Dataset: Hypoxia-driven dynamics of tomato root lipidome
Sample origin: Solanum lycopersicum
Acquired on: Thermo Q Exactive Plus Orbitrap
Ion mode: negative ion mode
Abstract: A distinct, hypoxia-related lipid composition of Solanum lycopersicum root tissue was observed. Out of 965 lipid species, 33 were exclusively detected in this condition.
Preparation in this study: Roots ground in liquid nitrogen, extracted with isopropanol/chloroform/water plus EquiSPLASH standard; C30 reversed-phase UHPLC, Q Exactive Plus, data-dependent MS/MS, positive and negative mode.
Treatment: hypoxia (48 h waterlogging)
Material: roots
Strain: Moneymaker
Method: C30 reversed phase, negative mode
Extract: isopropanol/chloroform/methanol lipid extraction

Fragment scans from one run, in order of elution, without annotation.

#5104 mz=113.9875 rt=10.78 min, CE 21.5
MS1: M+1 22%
strong (>30%): 68.9942 69.9976
medium (5-30%): 97.9300 113.9878
weak (<5%): 68.0145 84.1122

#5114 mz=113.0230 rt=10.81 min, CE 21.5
strong (>30%): 68.9942

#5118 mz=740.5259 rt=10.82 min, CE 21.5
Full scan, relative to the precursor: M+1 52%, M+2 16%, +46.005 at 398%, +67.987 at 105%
strong (>30%): 68.9599 279.2331 740.5219
medium (5-30%): 152.9952 277.2176 278.2218 280.2332 281.2484
weak (<5%): 53.0499 478.2957 532.4727

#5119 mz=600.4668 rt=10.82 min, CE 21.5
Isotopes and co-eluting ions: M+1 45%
strong (>30%): 600.4672
weak (<5%): 68.0675 109.1459 278.8160 435.9726

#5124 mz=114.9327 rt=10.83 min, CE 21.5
strong (>30%): 68.9942 99.9243 114.9326
medium (5-30%): 50.5692 71.1592 71.1633 74.1568 77.2090 77.6772 96.1415 99.4984

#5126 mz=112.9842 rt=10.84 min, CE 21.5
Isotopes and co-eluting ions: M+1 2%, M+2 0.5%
strong (>30%): 68.9942
medium (5-30%): 112.9842

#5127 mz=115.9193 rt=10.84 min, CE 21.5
strong (>30%): 115.9193
medium (5-30%): 99.9243
weak (<5%): 100.9238

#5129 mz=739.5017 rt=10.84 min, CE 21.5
strong (>30%): 277.2167 278.2207 279.2293 280.2365 281.2396 739.5024
medium (5-30%): 219.0804 282.2422 393.3130 476.2682 693.4449
weak (<5%): 415.2282

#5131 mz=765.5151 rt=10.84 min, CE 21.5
strong (>30%): 765.5153
medium (5-30%): 85.0594 180.2193 219.1103 255.2324 277.2166 278.2202 279.2333
weak (<5%): 104.9188 299.1736

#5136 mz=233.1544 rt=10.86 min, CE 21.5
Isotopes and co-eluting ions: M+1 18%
strong (>30%): 233.1543
weak (<5%): 65.8898 83.0486 86.8924 94.8628 105.0094 107.0207 134.1225 188.9417 216.2266 219.0307

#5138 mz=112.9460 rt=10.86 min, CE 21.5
strong (>30%): 68.9942

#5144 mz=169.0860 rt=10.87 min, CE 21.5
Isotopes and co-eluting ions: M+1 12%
strong (>30%): 125.0960 169.0859
medium (5-30%): 60.0439 125.0596

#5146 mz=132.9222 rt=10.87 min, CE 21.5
strong (>30%): 115.9193
medium (5-30%): 100.9319 132.9223
weak (<5%): 116.9195

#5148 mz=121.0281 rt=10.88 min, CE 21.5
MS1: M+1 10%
strong (>30%): 121.0281
weak (<5%): 63.0247 78.9058 90.0736 98.0883 104.0126

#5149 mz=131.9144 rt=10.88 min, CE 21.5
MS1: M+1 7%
strong (>30%): 115.9193
medium (5-30%): 99.9244 100.9322
weak (<5%): 82.9027 88.9187

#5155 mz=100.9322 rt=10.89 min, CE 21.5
strong (>30%): 99.9243 100.9245 100.9321
weak (<5%): 101.0165

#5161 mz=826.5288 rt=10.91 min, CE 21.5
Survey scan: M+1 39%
strong (>30%): 112.9842
medium (5-30%): 68.9942
weak (<5%): 766.5305

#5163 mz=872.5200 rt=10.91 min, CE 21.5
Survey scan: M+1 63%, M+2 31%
strong (>30%): 115.9193 158.9744
medium (5-30%): 100.9320
weak (<5%): 198.0628 225.0819 502.5232 557.5970

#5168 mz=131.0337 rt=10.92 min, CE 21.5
strong (>30%): 85.0644 87.0435 99.9242 113.9248 131.0338
medium (5-30%): 64.0668

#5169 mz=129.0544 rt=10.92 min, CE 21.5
strong (>30%): 85.0280 117.1238 117.1570 129.0549

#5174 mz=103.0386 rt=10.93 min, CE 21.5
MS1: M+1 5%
strong (>30%): 57.0330 103.0384
medium (5-30%): 55.0805 100.9242

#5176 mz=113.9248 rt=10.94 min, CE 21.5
strong (>30%): 68.9942 69.9976 113.9247
medium (5-30%): 97.9293

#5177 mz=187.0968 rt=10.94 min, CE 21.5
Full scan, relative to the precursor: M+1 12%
strong (>30%): 125.0958 187.0968
medium (5-30%): 113.9249 142.8967 143.8972 158.8919 159.8926
weak (<5%): 52.9963 84.0671 87.8810

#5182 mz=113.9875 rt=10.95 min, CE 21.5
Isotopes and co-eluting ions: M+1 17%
strong (>30%): 68.9942 69.9976 70.0306
medium (5-30%): 70.0348 97.9299 113.9876
weak (<5%): 58.9664 65.9258

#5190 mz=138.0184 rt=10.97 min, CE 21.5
strong (>30%): 138.0184
medium (5-30%): 51.0766 58.9261 108.0203

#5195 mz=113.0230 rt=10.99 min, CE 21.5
strong (>30%): 68.9942

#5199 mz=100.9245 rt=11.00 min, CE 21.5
strong (>30%): 100.9246
weak (<5%): 85.0236

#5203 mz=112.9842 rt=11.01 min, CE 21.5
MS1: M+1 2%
strong (>30%): 68.9942
medium (5-30%): 112.9842

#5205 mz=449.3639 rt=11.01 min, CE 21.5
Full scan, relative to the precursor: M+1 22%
strong (>30%): 449.3638
medium (5-30%): 81.0332
weak (<5%): 52.9651 125.0234

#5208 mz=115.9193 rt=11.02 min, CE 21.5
strong (>30%): 115.9193
medium (5-30%): 99.9243
